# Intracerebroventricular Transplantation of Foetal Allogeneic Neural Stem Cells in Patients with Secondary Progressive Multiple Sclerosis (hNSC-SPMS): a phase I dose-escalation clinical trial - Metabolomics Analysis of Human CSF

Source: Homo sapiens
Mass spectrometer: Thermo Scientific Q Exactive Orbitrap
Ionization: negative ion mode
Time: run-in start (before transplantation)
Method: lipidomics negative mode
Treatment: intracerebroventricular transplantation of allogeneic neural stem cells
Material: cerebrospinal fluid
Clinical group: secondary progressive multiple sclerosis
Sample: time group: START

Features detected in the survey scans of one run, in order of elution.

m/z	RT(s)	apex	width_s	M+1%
436.206	168	1.1e5	5	-
615.131	168	1.1e5	10	-
525.248	168	8.8e4	4	-
415.093	168	7.7e4	10	-
506.051	169	1.1e5	13	-
157.035	169	4.4e4	5	-
755.133	170	9.4e4	7	-
433.029	170	8.9e4	5	-
148.818	170	4.3e4	4	-
477.249	171	1.0e5	11	-
165.261	171	8.7e4	7	-
657.159	171	8.7e4	3	-
312.500	171	7.3e4	3	-
164.819	171	6.5e4	10	-
202.987	171	6.0e4	5	-
149.198	171	5.6e4	3	-
148.076	171	4.6e4	4	-
507.048	172	1.1e5	7	-
179.056	172	9.3e4	13	-
183.113	172	5.9e4	5	-
182.081	172	3.9e4	5	-
1072.279	173	1.0e5	8	-
206.996	173	4.2e4	6	-
577.059	174	1.1e5	6	-
226.987	174	1.0e5	6	-
338.988	174	9.5e4	5	-
185.154	174	8.7e4	18	-
154.086	174	1.1e5	40	-
296.512	174	6.2e4	10	-
312.500	175	8.2e4	5	-
168.040	175	6.4e4	12	-
157.086	175	5.0e4	8	-
655.067	177	1.0e5	8	-
163.087	177	5.8e4	38	-
686.117	177	9.4e4	15	-
822.164	177	5.7e4	4	-
343.053	177	5.5e4	8	-
207.087	177	4.7e4	4	-
659.027	178	1.1e5	6	-
313.657	178	1.0e5	2	-
297.581	178	6.5e4	2	-
239.445	178	5.9e4	3	-
149.198	178	5.9e4	4	-
151.050	178	3.7e4	10	-
533.155	178	9.4e4	6	-
519.836	178	8.3e4	4	-
222.684	178	8.2e4	5	-
535.154	178	4.9e4	7	-
164.821	178	4.7e4	3	-
376.043	178	4.6e4	6	-
725.125	178	4.5e4	12	-
425.277	179	6.5e4	4	-
157.061	179	3.8e4	6	-
140.071	179	1.0e5	43	-
613.076	179	1.0e5	5	-
734.065	179	9.2e4	11	-
747.388	179	8.3e4	9	-
223.145	179	6.8e4	38	-
773.116	179	6.0e4	7	-
207.113	179	5.3e4	39	-
286.167	179	4.8e4	26	-
171.113	179	4.3e4	60	-
404.093	179	4.2e4	7	-
180.102	179	3.9e4	2	-
179.082	179	3.9e4	4	-
339.327	179	3.7e4	6	-
201.936	179	3.7e4	3	-
236.140	179	3.6e4	5	-
193.098	179	3.3e4	38	-
143.045	180	6.0e4	37	-
183.113	180	6.0e4	7	-
181.098	180	5.6e4	45	-
209.129	180	5.2e4	48	-
681.150	180	4.8e4	8	-
222.125	180	4.6e4	35	-
190.098	180	4.6e4	33	-
657.068	180	3.7e4	10	-
198.113	180	3.7e4	40	-
521.829	180	2.8e4	5	-
571.112	181	8.8e4	8	56
228.160	181	7.3e4	52	-
176.082	181	3.6e4	21	-
197.129	181	3.2e4	6	-
255.135	181	2.5e4	48	-
582.141	181	8.9e4	5	-
641.107	181	5.8e4	9	64
641.014	181	4.5e4	7	-
642.016	181	3.0e4	6	-
211.145	181	2.4e4	5	-
539.093	182	1.1e5	6	43
274.972	182	9.8e4	4	-
771.116	182	9.3e4	8	62
519.842	182	8.7e4	4	-
232.924	182	8.6e4	6	-
1148.277	182	7.8e4	4	75
389.059	182	7.6e4	5	-
479.073	182	7.3e4	5	-
397.333	182	5.8e4	5	-
1147.277	182	5.3e4	4	-
414.997	182	5.1e4	5	-
317.019	182	5.0e4	5	-
1267.227	182	5.0e4	3	-
704.145	182	3.9e4	6	-
225.124	182	3.4e4	11	-
163.061	182	3.0e4	6	-
701.168	182	2.9e4	4	-
139.087	182	2.8e4	47	-
204.114	182	2.3e4	27	-
589.070	183	1.1e5	6	40
226.029	183	8.5e4	6	-
389.095	183	8.3e4	3	-
710.166	183	7.2e4	8	60
305.964	183	7.0e4	7	-
306.961	183	5.9e4	5	-
210.066	183	5.2e4	9	-
563.130	183	4.9e4	4	-
211.064	183	4.8e4	4	-
659.138	183	4.7e4	6	-
714.057	183	4.7e4	4	-
450.078	183	4.0e4	6	-
1207.246	183	3.8e4	4	110
1357.277	183	3.2e4	4	-
699.149	184	6.0e4	8	-
824.115	184	5.5e4	9	70
492.996	184	5.4e4	7	-
693.124	184	5.2e4	5	-
168.036	184	5.0e4	6	-
658.141	184	4.3e4	4	-
152.005	184	3.8e4	3	-
717.105	184	3.5e4	6	-
885.114	184	3.5e4	17	-
491.999	184	7.1e4	9	-
1344.209	184	6.5e4	2	115
297.280	184	3.5e4	9	-
248.141	184	3.1e4	33	-
601.057	184	2.8e4	3	-
284.162	184	2.4e4	19	-
831.083	185	6.3e4	9	-
753.103	185	4.8e4	7	55
615.161	185	3.0e4	4	-
164.821	185	2.7e4	2	-
1209.246	185	2.7e4	4	-
239.445	185	2.7e4	2	-
192.114	185	2.3e4	33	-
755.132	185	8.1e4	6	50
833.083	185	3.4e4	8	-
807.103	185	2.9e4	13	-
345.035	185	1.7e4	2	-
159.975	186	3.9e4	11	-
130.040	186	2.4e4	27	-
236.140	186	3.1e4	34	-
262.156	186	2.2e4	14	-
732.118	186	1.9e4	2	-
646.131	187	2.5e4	8	-
871.166	187	2.1e4	7	-
835.133	187	1.6e4	5	-
194.093	187	1.6e4	32	-
297.153	187	1.5e4	3	-
367.359	187	4.7e4	4	-
715.126	187	2.3e4	3	-
156.980	187	1.2e4	5	-
687.115	188	7.0e4	14	-
750.145	188	4.1e4	5	-
212.129	188	3.6e4	52	-
705.098	188	2.0e4	3	-
191.082	188	1.8e4	30	-
166.098	188	1.5e4	31	-
175.087	188	1.5e4	30	-
387.061	188	3.4e4	6	-
769.185	188	1.9e4	2	-
667.142	189	1.0e5	7	66
721.128	189	7.4e4	3	71
834.192	189	2.5e4	3	-
449.098	189	2.4e4	11	-
955.123	189	2.0e4	11	-
265.148	189	1.8e4	4	-
231.143	189	1.3e4	5	-
625.149	189	6.3e4	4	64
749.140	189	4.7e4	10	-
661.126	189	3.4e4	4	45
327.094	189	3.2e4	8	-
833.191	189	2.2e4	4	-
804.197	189	1.0e5	5	-
805.196	189	8.8e4	4	52
223.375	189	8.6e4	3	-
915.600	189	3.3e4	4	44
688.146	189	3.0e4	4	50
463.060	189	3.0e4	2	-
239.445	189	2.7e4	3	-
714.054	189	1.8e4	11	-
284.170	189	1.7e4	8	-
669.174	190	3.8e4	10	60
460.081	190	2.9e4	3	-
238.673	190	2.5e4	3	-
817.213	190	1.8e4	3	-
161.071	190	1.6e4	28	-
647.130	190	1.4e4	5	-
163.061	190	1.3e4	3	-
579.070	190	9.1e4	9	58
337.312	190	7.5e4	5	26
858.095	190	4.6e4	19	-
208.109	190	2.0e4	37	-
165.103	190	1.7e4	44	-
824.147	191	8.9e4	3	-
825.147	191	8.6e4	6	-
826.146	191	7.3e4	6	39
761.151	191	3.4e4	10	71
921.134	191	2.3e4	5	-
818.592	191	2.2e4	7	-
223.120	191	2.0e4	8	-
317.073	191	1.4e4	3	-
521.101	191	4.3e4	5	-
425.364	191	2.8e4	9	-
876.147	191	1.5e4	8	-
727.109	192	1.9e4	10	-
953.123	192	2.1e4	11	-
653.144	192	1.7e4	16	-
220.109	192	1.5e4	27	-
231.090	193	1.7e4	34	-
237.124	193	1.5e4	37	-
194.118	193	1.1e4	5	-
146.965	193	1.1e5	53	-
790.145	193	4.1e4	5	-
669.142	193	1.7e4	2	-
732.176	193	9.8e3	3	-
791.144	194	3.4e4	6	70
439.379	194	2.0e4	8	-
829.172	194	1.3e4	5	-
477.213	194	1.0e4	3	-
859.092	194	6.4e4	7	-
789.146	194	3.9e4	8	-
325.311	194	2.1e4	9	-
317.977	194	1.5e4	20	-
572.112	194	1.4e4	5	-
200.173	194	1.2e4	10	-
782.115	195	6.1e4	8	62
655.089	195	5.0e4	5	35
861.091	195	2.4e4	11	-
827.174	195	2.2e4	8	-
715.053	195	1.8e4	8	-
211.919	195	1.3e4	22	-
222.684	195	1.3e4	4	-
877.145	195	1.2e4	3	-
335.975	195	1.0e4	5	-
867.188	195	2.9e4	4	86
713.054	195	2.7e4	11	-
956.155	196	5.9e4	6	89
931.133	196	3.2e4	6	78
895.206	196	3.0e4	3	66
878.216	196	1.9e4	3	59
929.134	196	2.8e4	8	94
875.145	196	1.7e4	10	-
279.172	196	1.6e4	30	-
202.108	196	1.4e4	75	-
255.172	196	1.0e4	3	-
206.093	196	1.4e4	38	-
253.156	196	1.4e4	29	-
207.087	196	1.1e4	7	-
200.129	197	1.4e4	54	-
171.077	197	1.2e4	6	-
135.055	197	1.2e4	18	-
781.116	197	9.9e4	9	-
828.174	197	1.7e4	8	-
780.118	198	7.8e4	9	-
393.963	198	1.8e4	22	-
185.093	198	1.5e4	64	-
125.071	198	1.5e4	45	-
227.140	198	1.4e4	67	-
242.140	198	1.2e4	31	-
152.082	198	1.1e4	34	-
242.061	198	1.1e4	3	-
202.098	198	1.5e4	23	-
316.979	198	1.3e4	17	-
330.024	198	1.2e4	19	-
729.179	199	6.4e4	6	-
339.327	199	6.0e4	5	27
730.178	199	5.6e4	5	72
361.012	199	2.1e4	26	-
229.930	199	1.7e4	27	-
127.087	199	1.5e4	69	-
767.206	199	1.4e4	6	-
392.966	199	1.3e4	30	-
471.300	199	1.0e4	7	-
167.044	199	1.0e4	4	-
343.038	199	1.1e5	30	-
377.985	199	2.7e4	26	-
188.010	199	2.0e4	27	-
284.031	199	1.8e4	19	-
267.172	199	1.8e4	29	-
299.051	199	1.3e4	4	-
272.151	199	1.2e4	30	-
192.077	199	1.2e4	3	-
331.020	199	1.2e4	18	-
162.066	199	1.0e4	14	-
141.052	199	1.0e4	6	-
215.093	199	9.6e3	5	-
563.130	200	1.7e4	6	-
615.161	200	1.6e4	6	-
453.395	200	1.3e4	8	-
238.145	200	9.2e3	5	-
746.170	200	1.1e5	4	70
533.353	200	4.1e4	24	37
675.128	200	1.7e4	6	-
425.041	200	1.6e4	22	-
231.143	200	1.4e4	66	-
360.017	201	2.5e4	28	-
177.968	201	1.9e4	28	-
400.999	201	1.8e4	16	-
524.113	201	1.8e4	34	-
283.029	201	9.3e4	28	-
269.013	201	3.4e4	24	-
365.032	201	1.9e4	24	-
535.404	201	1.8e4	5	-
254.949	201	1.7e4	26	-
284.991	201	1.7e4	26	-
239.445	201	1.6e4	6	-
381.010	201	1.4e4	14	-
199.109	201	1.4e4	44	-
397.245	201	1.1e4	3	-
165.261	201	1.0e4	4	-
205.109	201	9.9e3	4	-
183.102	201	8.4e3	3	-
353.343	202	3.6e4	5	-
222.977	202	3.2e4	28	-
180.102	202	2.7e4	40	-
441.018	202	2.2e4	21	-
394.982	202	1.6e4	25	-
164.071	202	1.4e4	32	-
147.055	202	1.2e4	14	-
182.093	202	1.2e4	28	-
182.118	202	1.1e4	5	-
840.577	202	2.7e4	5	47
318.994	202	2.5e4	25	-
337.237	202	2.2e4	44	-
896.192	202	2.0e4	4	-
243.953	202	1.9e4	28	-
271.941	202	1.8e4	31	-
167.090	202	1.8e4	37	-
244.156	202	1.5e4	47	-
143.082	202	1.3e4	27	-
156.980	202	1.2e4	19	-
270.252	202	9.9e3	5	-
329.022	202	3.9e4	24	-
344.039	202	3.6e4	29	-
833.191	202	3.5e4	5	62
869.167	202	3.1e4	5	60
159.014	202	2.5e4	28	-
897.191	202	2.0e4	4	76
172.993	202	1.8e4	25	-
162.965	202	1.4e4	34	-
270.216	202	1.2e4	22	-
346.012	202	1.2e4	5	-
197.129	203	3.2e4	72	-
376.988	203	2.7e4	30	-
816.577	203	2.0e4	5	-
815.180	203	1.8e4	6	-
233.155	203	1.2e4	3	-
315.006	203	1.0e4	6	-
187.108	203	1.0e4	34	-
233.130	203	9.9e3	4	-
238.990	203	3.7e4	29	-
379.004	203	2.4e4	27	-
364.989	203	1.1e4	9	-
335.975	203	1.0e4	5	-
195.077	203	9.3e3	11	-
174.992	204	2.3e4	46	-
460.079	204	1.9e4	6	-
241.156	204	1.7e4	31	-
201.322	204	1.6e4	6	-
241.119	204	1.4e4	25	-
238.672	204	1.3e4	4	-
146.081	204	1.3e4	59	-
200.726	204	1.2e4	4	-
226.120	204	9.8e3	3	-
344.999	204	4.5e4	24	-
299.007	204	4.3e4	30	-
345.034	204	3.6e4	27	-
189.007	204	2.6e4	26	-
285.027	204	1.6e4	22	-
226.108	204	1.1e4	18	-
173.081	204	1.1e4	5	-
217.336	204	1.1e4	4	-
143.990	204	9.9e3	11	-
157.097	204	5.3e4	61	-
191.983	204	3.1e4	43	-
222.684	204	2.9e4	6	-
251.140	204	1.1e4	15	-
237.992	205	3.3e4	28	-
232.156	205	9.1e3	3	-
367.359	205	6.5e4	5	29
535.410	205	2.2e4	14	-
190.986	205	1.3e4	31	-
180.077	205	1.1e4	7	-
182.118	205	9.9e3	9	-
395.069	205	9.8e3	7	-
204.124	205	9.7e3	8	-
229.144	205	9.3e3	3	-
225.186	205	8.5e3	4	-
237.950	205	7.6e3	3	-
360.977	206	1.3e4	18	-
